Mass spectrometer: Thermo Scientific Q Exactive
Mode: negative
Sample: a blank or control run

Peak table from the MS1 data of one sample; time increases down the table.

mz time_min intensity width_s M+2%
192.020 1.02 1.7e5 4 -
194.017 1.02 1.1e5 4 -
262.014 1.03 8.8e4 7 -
336.998 1.08 2.3e4 13 -
281.999 1.10 1.1e5 16 -
361.973 1.13 2.4e4 14 -
344.065 1.13 2.3e4 21 -
337.994 1.14 7.7e4 15 -
359.976 1.14 5.6e4 17 -
365.013 1.14 3.2e4 19 -
305.047 1.14 2.3e4 19 -
311.912 1.14 2.2e4 36 -
301.021 1.14 8.7e4 25 -
256.913 1.14 2.7e4 37 -
122.025 1.15 7.0e4 2 -
312.908 1.17 8.3e4 39 -
330.919 1.17 6.4e4 40 -
332.916 1.17 2.6e4 39 -
344.975 1.17 2.4e4 41 -
246.022 1.18 9.7e4 35 -
304.014 1.19 2.4e4 24 -
313.908 1.19 2.1e4 37 -
483.969 1.20 2.3e4 25 -
301.932 1.21 2.3e4 45 -
209.934 1.22 5.2e4 37 -
384.021 1.22 3.6e4 38 -
245.026 1.22 2.9e4 23 -
323.999 1.25 4.3e4 39 -
302.928 1.27 4.3e4 50 -
257.979 1.29 2.6e4 40 -
283.012 1.31 2.7e4 40 -
250.981 1.31 8.9e4 38 -
288.909 1.35 2.1e4 34 -
200.951 1.36 3.1e4 42 -
230.916 1.37 3.3e4 46 -
241.001 1.37 8.5e4 40 -
286.912 1.38 4.6e4 35 -
252.979 1.39 3.6e4 48 -
310.902 1.46 3.3e4 31 -
336.964 1.48 2.5e4 38 -
